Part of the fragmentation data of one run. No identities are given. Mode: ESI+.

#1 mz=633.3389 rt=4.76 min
strong (>30%): 633.3371
medium (5-30%): 111.0432 127.0863 129.1029 133.0883 181.9511 210.1165 259.1650 281.1030 393.2074 395.1422 396.1416 438.2445 441.2439 525.2778 630.3240 630.8323 631.3285

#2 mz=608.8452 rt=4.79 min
strong (>30%): 120.0783 133.0863 166.0858 199.0960 261.1303 277.0937 305.1574 343.1649 344.1751 345.1798 359.1807 393.2100 433.1967 437.2354 470.2690 481.2635 486.2598 586.3036

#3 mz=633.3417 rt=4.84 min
strong (>30%): 633.3365
medium (5-30%): 133.0856 155.0686 177.1121 349.1797 393.2100 630.3326 630.8316 631.3357 631.8375
weak (<5%): 261.1319 287.1448 305.1558 306.1636 437.2289 481.2650 609.3271 631.2513

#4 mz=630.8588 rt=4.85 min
strong (>30%): 133.0864 177.1148 261.1318 283.1752 305.1593 349.1830 393.2103 437.2339 481.2560 608.8222
medium (5-30%): 137.0580 155.0685 281.1020 289.1482 296.1566 331.1742 477.2216 485.2485

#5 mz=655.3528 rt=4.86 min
strong (>30%): 133.0855 652.3380 655.3533
medium (5-30%): 134.0890 150.0520 177.0520 177.1111 194.0825 199.0937 261.1271 289.1498 291.1711 307.1647 319.1626 437.2422 481.2619 652.8428 653.3444

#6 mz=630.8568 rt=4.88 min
strong (>30%): 133.0864 155.0711 177.1090 199.0947 305.1581 315.0908 349.1846 437.2324 439.2309 481.2579 485.2469 503.2485
medium (5-30%): 194.0798 217.1062 233.0678 261.1289 393.2101 484.2430

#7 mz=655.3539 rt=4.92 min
strong (>30%): 655.3522
medium (5-30%): 133.0858 155.0709 393.2100 437.2349 652.3422 652.8433 653.3434
weak (<5%): 166.0882 177.1133 217.1043 243.1241 261.1295 305.1562 349.1826 481.2579 525.2856 653.8503

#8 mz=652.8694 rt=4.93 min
strong (>30%): 133.0867 175.0933 177.1123 217.1063 261.1273 287.1447 305.1555 393.2070 437.2336 438.2410 481.2556 525.2910 591.2936
medium (5-30%): 199.0974 349.1794 433.2011 631.3264 651.3168

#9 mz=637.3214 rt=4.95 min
strong (>30%): 343.1641 344.1717
medium (5-30%): 120.0806 345.1729 346.1752 469.2595 470.2563 512.2385 637.3195
weak (<5%): 271.1472 329.1444

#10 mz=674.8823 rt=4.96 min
strong (>30%): 133.0852 177.1108 305.1554 349.1839 393.2070 437.2319 481.2625
medium (5-30%): 111.0446 137.0573 139.0753 155.0676 173.0789 261.1308 287.1496 331.1719 394.2005 525.2917 652.3405

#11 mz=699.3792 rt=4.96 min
strong (>30%): 699.3791
medium (5-30%): 111.0470 120.0806 133.0852 144.0773 155.0683 166.0848 177.1092 217.1082 261.1328 305.1566 349.1858 393.2068 437.2359 696.3680 696.8602 697.3661 697.8622

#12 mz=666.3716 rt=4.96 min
strong (>30%): 111.0432 133.0865 137.0582 155.0695 177.1108 195.1221 217.1024 239.1468 261.1310 305.1571 349.1836 393.2068 394.2057 437.2355 438.2403 481.2670 482.2630 609.3135

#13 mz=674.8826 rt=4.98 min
strong (>30%): 133.0867 177.1120 217.0991 261.1294 305.1525 331.1727 393.2090 437.2331 481.2652 525.2848 609.3055
medium (5-30%): 195.1237 199.0930 243.1199 283.1736 349.1814 482.2598 569.3062

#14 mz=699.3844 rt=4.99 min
strong (>30%): 699.3753
medium (5-30%): 133.0858 155.0708 177.1126 261.1331 349.1829 393.2068 463.2454 481.2572 696.3710 696.8704 697.3690
weak (<5%): 113.0605 175.0951 371.2219 375.2001 437.2308 526.2867

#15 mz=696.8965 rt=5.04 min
strong (>30%): 133.0869 177.1135 349.1827 393.2084 437.2356 481.2634 525.2870
medium (5-30%): 111.0458 131.0744 137.0595 219.1228 261.1301 305.1537 331.1728 375.2018 526.3027 529.2665 569.3213

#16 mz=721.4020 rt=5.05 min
strong (>30%): 133.0862 177.1117 287.1499 349.1822 481.2616 718.3796 718.8879 719.3887
medium (5-30%): 95.0497 134.0873 155.0737 173.0789 261.1280 305.1574 393.2070 394.2175 525.2861 719.8845

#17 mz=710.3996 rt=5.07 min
strong (>30%): 133.0862 177.1104 305.1558 349.1823 393.2096 437.2339 481.2678 525.2841
medium (5-30%): 175.0951 217.1047 343.1592 375.1932 391.1759 394.2068 467.2321 482.2694 569.3182 653.3406

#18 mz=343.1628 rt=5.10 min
strong (>30%): 343.1623
medium (5-30%): 117.0766 124.1067 127.0883 130.0692 136.0741 152.0602 163.0491 168.0992 182.0531 206.0439 209.0526 226.0602 230.0727 240.1062 242.0692 256.0939 315.1685

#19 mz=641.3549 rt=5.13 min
strong (>30%): 484.2429 485.2476 498.2603
medium (5-30%): 150.0921 168.1013 178.0854 196.0982 275.1721 303.1693 321.1786 359.1589 466.2303 467.2309 486.2499 499.2644 591.3160 592.3185 641.3635

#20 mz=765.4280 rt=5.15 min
strong (>30%): 133.0859 177.1114 287.1469 349.1859 525.2894 569.3033 762.4059 762.9110 763.4186
medium (5-30%): 99.0466 111.0431 186.0879 261.1319 375.1953 393.2023 434.2635 437.2354 481.2629

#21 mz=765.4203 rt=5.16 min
strong (>30%): 765.4182
medium (5-30%): 133.0861 177.1113 393.2087 481.2600 762.4083 762.9085
weak (<5%): 99.0454 113.0607 155.0710 210.1170 305.1512 351.1890 437.2392 525.2838 569.3196 658.3905 763.4002

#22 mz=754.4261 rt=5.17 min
strong (>30%): 133.0864 177.1109 261.1268 393.2066 434.2639 481.2654 525.2891 569.3181
medium (5-30%): 111.0432 178.1163 217.1037 221.1409 305.1556 349.1799 435.2659 437.2349 463.2518 613.3392

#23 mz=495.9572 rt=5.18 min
strong (>30%): 95.0510 133.0866 137.0614 475.3630
medium (5-30%): 111.0456 113.0608 114.0636 124.0845 159.0910 164.0698 177.0540 178.0828 195.1201 205.0976 207.0598 265.0826 269.1323 474.3466

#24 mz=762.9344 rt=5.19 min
strong (>30%): 133.0862 137.0578 155.0689 177.1117 437.2322 481.2468 525.2877
medium (5-30%): 201.1122 220.1250 261.1248 265.1643 313.1637 331.1769 349.1786 393.2090 481.2800 569.3079 613.3426

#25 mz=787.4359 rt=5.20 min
strong (>30%): 787.4316
medium (5-30%): 133.0873 173.0802 177.1122 393.2070 481.2594 525.2855 784.4199 784.9210 785.4173
weak (<5%): 155.0673 243.1208 261.1297 331.1707 353.1851 375.1958 482.2604 785.9133

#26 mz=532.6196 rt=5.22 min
strong (>30%): 144.0838 155.0688 168.1013 217.1022 233.0689 251.0819 261.1305 305.1601 349.1829 375.1533 381.1105 393.2120 437.2324 481.2632 525.2885 530.6148 530.9412 532.6152

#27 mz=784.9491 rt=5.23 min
strong (>30%): 133.0858 155.0672 177.1134 195.1202 221.1348 287.1427 305.1559 349.1859 393.2088 437.2303 525.2886 569.3113
medium (5-30%): 127.0603 131.0739 166.0874 245.1250 283.1787 357.1869

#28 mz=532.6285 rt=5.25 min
strong (>30%): 108.0831 111.0444 133.0867 155.0716 160.0732 177.1096 251.0853 261.1278 263.1782 291.1719 292.1694 303.1724 305.1536 388.2598 437.2408 481.2592 482.2683 525.2911

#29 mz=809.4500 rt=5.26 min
strong (>30%): 809.4469
medium (5-30%): 133.0871 173.0796 217.1046 305.1318 481.2505 490.2253 507.2700 525.2904 569.3182 657.3896 806.4341 806.9422 807.4507 807.9148
weak (<5%): 177.1129 371.2218 468.2534

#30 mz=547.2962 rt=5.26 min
strong (>30%): 133.0859 217.1060 261.1284 273.1320 277.0918 305.1590 349.1816 378.1098 393.2065 409.1770 437.2395 481.2624 482.2591 507.2858 525.2808 545.2991 545.6210 547.2963

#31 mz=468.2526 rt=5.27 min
strong (>30%): 168.1037 194.1059 297.1610 325.1555 343.1676 468.2515
medium (5-30%): 108.0824 120.0815 126.0927 150.0941 176.0952 180.1035 195.1096 298.1664 303.1723 321.1825 326.1586 344.1721

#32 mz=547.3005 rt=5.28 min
strong (>30%): 133.0878 177.0551 177.1129 233.0689 261.1308 349.1816 393.2144 437.2386 481.2635 525.2838 545.2974 545.6253 547.2961
medium (5-30%): 166.0893 207.0500 226.1574 337.1569 482.2774

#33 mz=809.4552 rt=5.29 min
strong (>30%): 177.1142 809.4527
medium (5-30%): 133.0866 155.0678 178.1183 243.1143 261.1329 287.1451 305.1542 377.1449 437.2397 463.2584 481.2686 525.2704 569.3141 570.3728 806.4415 806.9559

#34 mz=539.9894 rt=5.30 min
strong (>30%): 111.0498 133.0864 177.1151
medium (5-30%): 109.0338 129.1027 137.0659 144.0736 155.0680 199.0930 217.1020 247.0644 349.1815 385.1919 393.2141 415.2388 418.1442 481.2725 525.2898

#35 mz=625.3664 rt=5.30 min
strong (>30%): 344.1770 466.2395 468.2547 469.2554 593.3388 622.0373
medium (5-30%): 301.1562 329.1485 343.1678 345.1790 467.2448 470.2650 484.2447 540.0114 591.3229 594.3417 595.3489 623.0394

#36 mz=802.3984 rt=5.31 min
strong (>30%): 256.1461 284.1416 412.2044 529.2844
medium (5-30%): 125.0725 228.1373 229.1253 246.1449 274.1221 285.1484 315.1470 371.1785 413.2030 432.2244 512.2527 530.2858 531.2806 802.4014

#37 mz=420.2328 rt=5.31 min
strong (>30%): 295.1465
medium (5-30%): 130.0671 131.0701 150.0953 235.1253 254.0208 284.1026 296.1512 297.1609 418.1562 420.2313
weak (<5%): 107.0521 221.1078 265.0069 280.1312 297.1222 358.1306 397.1440

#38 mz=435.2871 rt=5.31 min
strong (>30%): 123.0575 124.0404 124.0606 126.0933 150.0928 168.1064 180.1048 194.1082 263.1790 291.1726 309.1830 310.1870
medium (5-30%): 123.0387 125.0971 137.0468 171.1059 379.1812 390.2761

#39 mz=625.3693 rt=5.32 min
strong (>30%): 344.1778 468.2564 469.2596 593.3421
medium (5-30%): 301.1585 329.1536 343.1707 345.1801 466.2397 470.2621 594.3449 595.3453 622.0363
weak (<5%): 302.1616

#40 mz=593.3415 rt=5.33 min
strong (>30%): 343.1701 344.1769 593.3415
medium (5-30%): 285.0768 345.1818 346.1852 468.2556 469.2631 470.2687 591.3319
weak (<5%): 301.1584

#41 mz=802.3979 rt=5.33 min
strong (>30%): 246.1448 256.1481 284.1423 412.2043 529.2832 530.2901
medium (5-30%): 187.0937 228.1397 229.1233 257.1430 315.1510 383.1811 398.1796 413.2020 442.2177 553.1297 566.2924 802.4041

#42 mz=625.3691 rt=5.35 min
strong (>30%): 344.1778 468.2563 469.2599 593.3419
medium (5-30%): 301.1588 329.1532 343.1698 345.1801 470.2614 594.3444 595.3474 622.0385
weak (<5%): 289.1576

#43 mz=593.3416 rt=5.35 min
strong (>30%): 343.1699 344.1775 345.1843 470.2714 593.3413
medium (5-30%): 166.0888 346.1880 468.2555 469.2617 471.2743

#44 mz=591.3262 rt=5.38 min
strong (>30%): 343.1701 344.1775 345.1845 470.2711
medium (5-30%): 468.2552 469.2630

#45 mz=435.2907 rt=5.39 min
strong (>30%): 123.0578
medium (5-30%): 97.1033 106.0297 124.0603 125.0984 133.0667 171.0998 180.1036 194.1047 195.1173 273.1660 283.0565 309.1408 309.1848 315.1361 318.1603 322.1295 343.1727

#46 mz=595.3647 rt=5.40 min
strong (>30%): 345.1880 470.2756 471.2765 595.3612
medium (5-30%): 166.0892 344.1779 346.1901 472.2784
weak (<5%): 126.0942 180.1046

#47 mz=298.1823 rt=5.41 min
strong (>30%): 126.0941 152.0724 166.0890 178.0903 180.1048 211.1259 212.1321 213.1400 225.1411 272.1541 285.1635
medium (5-30%): 108.0842 124.0780 198.1173 226.1474 270.1382 271.1454 286.1663

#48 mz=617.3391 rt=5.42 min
strong (>30%): 202.0861 315.1721 327.1736 492.2534 617.3403
medium (5-30%): 148.0748 158.0988 190.0872 313.1540 323.1744 345.1860 367.1680 401.1489 470.2692 471.2746 493.2551 508.2192 595.3531

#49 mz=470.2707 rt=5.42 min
strong (>30%): 164.0723 168.1026 180.1061 194.1085 287.1395 297.1674 343.1688 468.2569
medium (5-30%): 103.0570 120.0826 166.0892 182.0861 237.1434 251.0835 298.1708 326.1653 468.1804 470.2666

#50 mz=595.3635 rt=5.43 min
strong (>30%): 345.1874 470.2742 471.2755 595.3595
medium (5-30%): 166.0891 344.1773 346.1895 472.2770
weak (<5%): 126.0940

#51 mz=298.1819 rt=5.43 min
strong (>30%): 126.0937 152.0719 166.0876 178.0885 180.1038 211.1256 212.1323 213.1402 225.1414 271.1479 285.1627
medium (5-30%): 124.0770 160.0773 197.1100 227.1572 270.1393 272.1548 286.1693

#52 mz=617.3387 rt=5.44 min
strong (>30%): 202.0853 492.2522 493.2537 617.3371
medium (5-30%): 148.0757 177.1088 190.0881 203.0936 281.1676 315.1720 316.1754 325.1564 327.1705 367.1655 448.2583 470.2734 471.2858 615.3279

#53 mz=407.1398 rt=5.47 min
strong (>30%): 286.0286 318.0534
medium (5-30%): 136.0745 155.0691 183.1560 201.0592 210.0874 247.1006 258.0316 260.0269 262.0984 287.0308 288.0277 289.0328 291.1418 319.0558 336.1361 346.0822

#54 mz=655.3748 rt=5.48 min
strong (>30%): 498.2641
medium (5-30%): 120.0801 373.1789 454.2656 466.2347 467.2392 468.2492 499.2654 591.3201 592.3273
weak (<5%): 202.0834 210.1142 301.1597 438.2014 492.2534 617.3370

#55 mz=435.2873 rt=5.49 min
strong (>30%): 123.0567 124.0404
medium (5-30%): 124.0608 125.0928 126.0937 163.1167 168.1051 172.1305 183.1288 242.2008 277.2131 281.1218 291.1744 324.1071 327.1704 394.2041 413.1423 435.2896

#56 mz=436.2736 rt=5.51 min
strong (>30%): 123.0574 124.0412
medium (5-30%): 120.0839 125.0386 125.0973 136.0743 147.0919 151.0945 163.1136 164.0728 165.0743 166.0846 229.1173 253.1268 283.1450 286.1196 353.1323 434.2681

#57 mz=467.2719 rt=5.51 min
strong (>30%): 122.0729 467.2689
medium (5-30%): 123.0782 134.0698 139.0984 161.0966 174.1050 179.0952 200.1449 261.0820 283.1712 287.1898 291.1276 301.1833 302.1877 317.2037 421.1899 422.2456

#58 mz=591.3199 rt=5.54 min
strong (>30%): 345.1823 470.2679
medium (5-30%): 343.1667 344.1743 466.2345 469.2615
weak (<5%): 299.1408 468.2525

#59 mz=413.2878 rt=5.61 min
strong (>30%): 413.2867
medium (5-30%): 86.0986 120.0805 121.0306 131.0825 139.1148 159.1943 168.1035 180.1036 208.0857 212.1078 220.1219 250.9483 323.1187 331.2217 383.1409 394.1353 411.2646

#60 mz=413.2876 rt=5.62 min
strong (>30%): 413.2887
medium (5-30%): 108.0814 133.0674 133.0995 160.9898 168.0775 199.0951 245.9538 308.2018 341.2379 359.1736 365.1272 366.7436 379.2213 383.1420 394.9085 395.1140 411.2768

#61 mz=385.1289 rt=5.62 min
strong (>30%): 137.0617 145.0293 177.0524
medium (5-30%): 133.1031 135.1137 136.0767 138.0675 146.0183 170.0028 171.0645 178.0586 215.0703 219.0673 220.0738 253.0843 254.0814 297.1155 308.1215

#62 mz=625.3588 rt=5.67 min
strong (>30%): 468.2500 593.3329 622.0278 623.0303
medium (5-30%): 166.0858 301.1526 303.1715 329.1472 343.1634 344.1710 455.9804 469.2514 475.9957 477.9863 484.2413 540.0072 558.0126 594.3336

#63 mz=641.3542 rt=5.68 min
strong (>30%): 466.2344 484.2440 609.3283
medium (5-30%): 180.1013 190.0564 229.1537 259.1470 303.1697 345.1703 357.1436 412.2319 423.2309 448.2123 467.2466 499.2750 529.4904 590.3121 618.2996

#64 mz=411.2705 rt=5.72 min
strong (>30%): 411.2675
medium (5-30%): 107.0541 127.0937 147.0429 183.1151 192.1362 232.1174 240.0719 251.0858 256.0489 259.0410 273.1775 286.1657 340.0043 351.2507 370.1918 375.1419 398.2047

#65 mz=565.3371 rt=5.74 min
strong (>30%): 315.1698 316.1679 422.2403 423.2490 424.2547 547.3306
medium (5-30%): 155.0625 177.0530 197.0998 200.1430 281.1226 287.1853 325.1571 389.6633 412.2584 423.3041 548.3335 563.3508

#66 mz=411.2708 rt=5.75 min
strong (>30%): 411.2690
medium (5-30%): 241.1973 296.0910 351.2489 352.2514
weak (<5%): 127.0803 130.0666 160.1002 170.1268 208.1192 211.0370 228.0995 254.1408 291.1028 374.2415 392.2022 393.2652 398.1755

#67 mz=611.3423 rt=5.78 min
strong (>30%): 122.0738 177.0514 180.0996 182.0818 288.1363 301.1541 303.1647 304.1738 319.1653 320.1702 361.1760 362.1731 468.2473 484.2336 486.2600 533.3091 593.3373 611.3391

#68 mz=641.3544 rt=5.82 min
strong (>30%): 209.1067 210.1115 319.1630 335.1951 484.2422 609.3274
medium (5-30%): 166.0949 180.1029 181.1048 211.1153 301.1522 303.1718 331.1700 333.1866 466.2284 485.2428 549.2963 593.3251

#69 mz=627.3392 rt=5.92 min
strong (>30%): 166.0853 168.1010 275.1717 291.1698 293.1846 303.1690 593.3355
medium (5-30%): 126.0907 150.0936 178.0866 184.0976 273.1583 301.1551 309.1823 321.1782 344.1729 468.2516 625.0560

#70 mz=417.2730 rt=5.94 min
strong (>30%): 123.0550 417.2696
medium (5-30%): 120.0795 121.1058 124.0576 130.0668 164.1167 168.1032 179.1584 184.0862 211.0748 274.0754 277.0955 294.1313 295.1432 298.1196 305.8119 376.1516

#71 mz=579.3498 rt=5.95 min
strong (>30%): 394.2075 422.2440 423.2494 424.2528
medium (5-30%): 156.9817 261.1066 300.1795 301.1494 302.1763 332.0504 339.2047 344.1405 350.2253 366.6820 367.1693 408.2184 426.0652 547.3294

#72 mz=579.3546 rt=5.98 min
strong (>30%): 394.2141 422.2431 423.2487 424.2537
medium (5-30%): 130.0652 180.1045 203.0974 266.0886 298.1658 299.1690 300.1826 317.9469 350.2222 387.1958 395.2231 426.4138 547.3226 560.2232

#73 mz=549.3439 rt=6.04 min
strong (>30%): 299.1751 300.1831
medium (5-30%): 301.1860 424.2582 425.2659 426.2701 549.3438

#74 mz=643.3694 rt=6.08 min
strong (>30%): 210.1117 335.1974
medium (5-30%): 126.0934 168.0721 173.0853 211.1119 227.0788 282.1938 291.1686 303.1710 319.1603 320.1695 333.1780 334.1782 335.2454 336.2003 360.2173 484.2527

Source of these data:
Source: Homo sapiens
MS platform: maXis
Study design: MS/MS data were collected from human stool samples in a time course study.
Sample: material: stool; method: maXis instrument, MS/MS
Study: Human Stool Study from Human Stool
Accession: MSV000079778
